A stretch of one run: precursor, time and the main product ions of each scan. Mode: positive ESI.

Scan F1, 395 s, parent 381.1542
strong (>30%): 303.1228 349.1266 363.1432 363.1801 381.1526
medium (5-30%): 229.1222 243.1015 261.1123 275.1278 289.1069 317.1385 321.1319 331.1175 335.1479

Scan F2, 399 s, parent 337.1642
strong (>30%): 319.1539 337.1626
medium (5-30%): 214.9047 214.9178 217.0861 231.1017 231.1382 245.1171 259.0967 259.1328 273.1487 277.1066 291.1584 305.1373

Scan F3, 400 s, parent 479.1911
strong (>30%): 479.1894
medium (5-30%): 295.1324 327.1223 341.1376 355.1537 369.1329 383.1484 401.1219 401.1592 415.1745 429.1539 433.1854 447.1667 461.1801

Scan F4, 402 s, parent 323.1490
strong (>30%): 245.1174 263.1279 305.1375 323.1468
medium (5-30%): 189.0912 203.1068 217.0501 217.1225 231.1015 259.1330 273.1120 277.1428 291.1216 305.1738

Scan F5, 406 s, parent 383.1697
strong (>30%): 203.1063 231.1015 245.1175 259.0971 259.1327 273.1118 287.1278 291.1227 305.1379 323.1477 333.1334 351.1428 365.1581 383.1675

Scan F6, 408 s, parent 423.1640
strong (>30%): 423.1625
medium (5-30%): 285.1120 299.1274 317.1385 327.1227 331.1178 331.1533 345.1323 345.1690 363.1425 377.1577 391.1386 405.1541 405.1904

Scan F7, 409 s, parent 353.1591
strong (>30%): 233.1175 261.1121 275.1277 293.1378 303.1227 307.1531 321.1327 335.1476 353.1567
medium (5-30%): 215.1067 219.1016 229.1219 243.1021 335.1844

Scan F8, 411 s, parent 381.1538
strong (>30%): 349.1277 381.1528
medium (5-30%): 201.0910 215.1070 243.1017 257.1172 275.1279 289.1069 303.1225 303.1588 321.1322 335.1478 363.1435 363.1802

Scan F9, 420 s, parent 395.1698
strong (>30%): 257.1174 317.1383 363.1432 377.1590 395.1678
medium (5-30%): 271.1330 275.1274 285.1120 289.1435 299.1276 303.1226 335.1476 345.1333 349.1637

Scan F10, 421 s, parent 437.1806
strong (>30%): 437.1783
medium (5-30%): 220.0723 299.1273 313.1430 327.1223 341.1390 345.1329 359.1479 373.1628 377.1598 387.1438 391.1729 405.1543 419.1688

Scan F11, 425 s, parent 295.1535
strong (>30%): 295.1519
medium (5-30%): 175.1117 189.0910 189.1274 203.1067 217.0860 217.1223 219.1489 221.1169 235.0964 235.1329 249.1482 263.1267 277.1433

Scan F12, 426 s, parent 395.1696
strong (>30%): 285.1120 303.1224 317.1381 335.1480 345.1333 363.1425 377.1587 395.1684
medium (5-30%): 215.1068 243.1013 271.1327 289.1428 299.1275 345.1698

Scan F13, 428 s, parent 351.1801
strong (>30%): 231.1014 245.1171 273.1121 273.1483 291.1217 319.1166 333.1328 333.1690 351.1780
medium (5-30%): 259.1327 287.1638 291.1580 301.1430 305.1382

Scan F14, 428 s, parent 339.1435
strong (>30%): 216.9151 261.1123 279.1220 321.1686 339.1411
medium (5-30%): 191.1066 215.1065 219.1019 233.1177 247.0971 289.1434 293.1377 307.1160 321.1324

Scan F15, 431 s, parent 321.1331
strong (>30%): 217.0495 289.1067 321.1321
medium (5-30%): 201.0909 215.1064 217.0096 243.1380 261.1120 261.1483 275.1278 275.1638 289.1420 303.1219 303.1589

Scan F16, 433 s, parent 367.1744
strong (>30%): 217.0624 229.1223 243.1382 257.1172 261.1121 271.1330 275.1273 289.1433 307.1525 317.1385 335.1114 335.1474 349.1637 367.1728

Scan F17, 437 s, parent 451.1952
strong (>30%): 451.1943
medium (5-30%): 123.0807 313.1433 341.1387 345.1332 355.1537 359.1489 373.1650 391.1751 401.1606 405.1904 419.1333 419.1698 433.1853

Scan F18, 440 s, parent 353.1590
strong (>30%): 275.1276 353.1565
medium (5-30%): 201.0910 215.1067 229.1222 233.1175 247.1333 261.1125 293.1372 303.1227 307.1527 321.1329 335.1475 335.1844

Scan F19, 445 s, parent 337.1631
strong (>30%): 337.1624
medium (5-30%): 203.1065 217.1222 217.2692 231.1017 231.1382 235.1330 245.1173 259.1328 277.1433 291.1586 305.1382 319.1535 319.1889

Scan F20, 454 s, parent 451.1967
strong (>30%): 217.2715 451.1946
medium (5-30%): 295.1331 313.1435 341.1387 355.1543 359.1492 373.1637 387.1435 391.1741 401.1591 419.1701 433.1852 433.2220

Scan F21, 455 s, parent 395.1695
strong (>30%): 363.1419 395.1681
medium (5-30%): 229.1221 243.1013 257.1171 271.1328 285.1119 285.1485 303.1226 303.1585 317.1377 335.1483 377.1584 377.1953

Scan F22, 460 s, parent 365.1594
strong (>30%): 365.1576
medium (5-30%): 227.1065 241.1221 245.1171 259.1326 273.1115 287.1276 287.1641 305.1377 315.1237 319.1528 333.1317 347.1488 347.1850

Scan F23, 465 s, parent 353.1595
strong (>30%): 353.1568
medium (5-30%): 109.0653 201.0911 215.1067 233.1172 247.0966 247.1326 261.1123 275.1275 293.1375 303.1589 307.1527 321.1319 335.1840

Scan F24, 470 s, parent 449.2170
strong (>30%): 431.2058 449.2146
medium (5-30%): 211.1117 220.9441 297.1482 339.1593 343.1534 371.1474 371.1849 399.1802 403.1743 417.1545 417.1907 431.1698

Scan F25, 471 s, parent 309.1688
strong (>30%): 309.1673
medium (5-30%): 161.0963 189.0911 203.1065 217.0856 217.1223 231.1015 231.1379 249.1117 249.1491 259.1327 277.1063 277.1432 291.1578

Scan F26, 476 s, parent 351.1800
strong (>30%): 351.1781
medium (5-30%): 145.1011 173.0962 231.1018 245.1170 255.1380 259.1332 273.1485 291.1214 291.1585 301.1432 305.1744 319.1539 333.1689

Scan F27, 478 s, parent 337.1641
strong (>30%): 337.1623
medium (5-30%): 199.1118 203.1070 216.0786 217.1225 231.1380 245.1175 259.1331 263.1275 277.1430 287.1272 291.1589 305.1379 319.1538

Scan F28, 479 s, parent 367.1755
strong (>30%): 216.8901 275.1274 289.1427 335.1479 367.1725
medium (5-30%): 187.1117 215.1064 229.1225 247.1337 257.1171 303.1232 307.1523 317.1385 349.1628

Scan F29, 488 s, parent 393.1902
strong (>30%): 361.1638 393.1885
medium (5-30%): 220.9374 241.1218 255.1382 269.1531 283.1326 301.1433 315.1592 329.1741 333.1693 343.1538 347.1849 375.1793

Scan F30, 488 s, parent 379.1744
strong (>30%): 379.1737
medium (5-30%): 199.1114 241.1225 259.1330 269.1175 273.1489 287.1273 301.1429 319.1533 329.1386 333.1690 347.1484 347.1849 361.1638

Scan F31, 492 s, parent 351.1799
strong (>30%): 351.1779
medium (5-30%): 213.1277 217.1221 231.1016 231.1381 245.1535 255.1379 259.1329 273.1486 291.1223 291.1577 301.1434 319.1533 333.1692

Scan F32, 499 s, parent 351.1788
strong (>30%): 351.1779
medium (5-30%): 123.0809 231.1019 231.1378 245.1173 259.1326 273.1127 273.1482 277.1435 291.1216 291.1586 301.1430 319.1533 333.1689

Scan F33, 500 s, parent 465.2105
strong (>30%): 465.2100
medium (5-30%): 83.0496 95.0860 133.1014 231.1014 327.1229 341.1370 369.1692 373.1645 387.1794 405.1903 415.1754 433.1858 447.2016

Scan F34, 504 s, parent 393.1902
strong (>30%): 393.1888
medium (5-30%): 241.1217 255.1386 273.1482 283.1326 287.1645 301.1429 315.1591 329.1383 333.1684 343.1541 347.1853 361.1631 375.1798

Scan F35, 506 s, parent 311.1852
strong (>30%): 311.1830
medium (5-30%): 95.0860 177.0909 191.1067 201.1273 205.1220 219.1015 220.1658 233.1536 251.1277 261.1478 279.1229 279.1589 293.1726

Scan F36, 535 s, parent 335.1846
strong (>30%): 335.1831
medium (5-30%): 215.1068 215.1432 229.1222 243.1372 257.1535 275.1274 275.1637 285.1486 289.1793 303.1209 303.1587 317.1745 317.2103

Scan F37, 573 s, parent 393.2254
strong (>30%): 393.2253
medium (5-30%): 95.0860 107.0859 109.1016 123.0807 220.9776 361.2013 375.2170
weak (<5%): 119.0858 145.1012 220.9655 301.1805 315.1958 333.1696

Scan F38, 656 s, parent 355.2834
strong (>30%): 305.2475 355.2821
medium (5-30%): 69.0706 81.0705 83.0862 95.0861 97.1016 109.1016 135.1169 277.2534 287.2371 291.2320 323.2578 341.2686

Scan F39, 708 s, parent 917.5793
strong (>30%): 214.8531 503.2437 565.2449 579.2604 639.2805
medium (5-30%): 465.2290 521.2546 537.2496 547.2346 552.2716 606.2452 607.2528 885.5526 917.5814

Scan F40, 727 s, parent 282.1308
strong (>30%): 282.1308
medium (5-30%): 220.7654
weak (<5%): 116.9681 117.1412 179.8904 220.0317 220.7785 232.0977 269.8498

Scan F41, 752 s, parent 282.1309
strong (>30%): 282.1310
weak (<5%): 130.0333 141.0467

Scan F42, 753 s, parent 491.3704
strong (>30%): 214.8731 491.3704

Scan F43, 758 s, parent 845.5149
strong (>30%): 215.2453
medium (5-30%): 370.2861 497.3095 683.4317 809.5397 845.5123
weak (<5%): 76.9536 85.9191 110.9623 192.9933 359.7379 616.1035 685.5790 706.4211

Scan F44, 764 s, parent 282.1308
strong (>30%): 282.1310
weak (<5%): 64.0905 88.9645 119.8525 274.2529

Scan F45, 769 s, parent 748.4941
strong (>30%): 748.4932
medium (5-30%): 57.0707 62.9824 104.9927 160.9819 183.2124 201.9919 313.2733 314.2069 346.2695 401.2908 561.0732 730.4849 732.3812

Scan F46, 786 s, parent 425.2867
strong (>30%): 425.2870
medium (5-30%): 221.0223
weak (<5%): 84.8945 85.9198 121.9634 131.8582 221.0036 240.9496 294.6793 300.2836 357.1487 386.8690

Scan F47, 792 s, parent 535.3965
strong (>30%): 214.8061 535.3964
medium (5-30%): 214.8193
weak (<5%): 57.9144 90.0602 201.1618 296.3474 301.7086 375.1537

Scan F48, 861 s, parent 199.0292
strong (>30%): 106.9922 125.0026 158.0028 176.0133
medium (5-30%): 97.0080 130.0080 148.0184 199.0293

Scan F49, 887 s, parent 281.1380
strong (>30%): 203.1067 221.1172 235.1331 263.1279 281.1361
medium (5-30%): 161.0962 165.0910 175.1119 189.0913 217.1224 221.0809 231.1020 249.1125 263.1644

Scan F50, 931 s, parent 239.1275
strong (>30%): 163.0751 179.1066 221.1171 239.1268
medium (5-30%): 89.0602 105.0339 121.1014 123.0805 133.1013 151.0751 161.0961 175.1118 179.0702 207.1017

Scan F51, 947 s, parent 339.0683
strong (>30%): 84.9602 219.0392 316.0522
medium (5-30%): 102.9706 120.9808 201.0903 215.1063 219.0263 288.0571 298.0416 306.0683 334.0627 339.0674
weak (<5%): 261.1118

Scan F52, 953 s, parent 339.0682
strong (>30%): 84.9602 316.0523
medium (5-30%): 102.9705 120.9808 219.1003 288.0572 298.0417 306.0682 334.0637 339.0696
weak (<5%): 257.1165

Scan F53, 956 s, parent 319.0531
strong (>30%): 218.0113 231.9948 250.0053 255.0105
medium (5-30%): 217.9982 255.1372 259.1326 273.0226 273.1476 301.1436

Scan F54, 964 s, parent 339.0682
strong (>30%): 84.9602 316.0522
medium (5-30%): 102.9707 120.9811 288.0568 298.0414 303.1224 306.0674 334.0628 339.0691
weak (<5%): 261.1128 270.0477 289.1075 321.1329

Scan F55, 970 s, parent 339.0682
strong (>30%): 84.9603 316.0523 334.0630
medium (5-30%): 102.9706 261.1112 288.0572 298.0419 306.0680 339.0682
weak (<5%): 120.9810 147.1169 173.0964 202.0372 243.1014

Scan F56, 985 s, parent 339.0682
strong (>30%): 84.9602 316.0522
medium (5-30%): 102.9705 120.9809 187.1113 288.0574 298.0411 306.0686 334.0627
weak (<5%): 121.1010 339.0676

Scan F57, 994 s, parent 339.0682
strong (>30%): 84.9602 316.0524
medium (5-30%): 102.9706 120.9811 220.9521 220.9813 220.9916 288.0575 298.0413 306.0681 334.0630
weak (<5%): 220.9689 316.0312 339.0679

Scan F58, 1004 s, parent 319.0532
strong (>30%): 231.9947 250.0053 255.0112
medium (5-30%): 57.0707 107.0860 157.8094 179.9023 213.9845 215.0579 273.0216 301.1435
weak (<5%): 70.0766 100.1281

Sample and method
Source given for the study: environmental samples
Extract: PPL solid-phase extraction
Material: algae extract 5% in marine DOM
Method: laboratory 8
Project: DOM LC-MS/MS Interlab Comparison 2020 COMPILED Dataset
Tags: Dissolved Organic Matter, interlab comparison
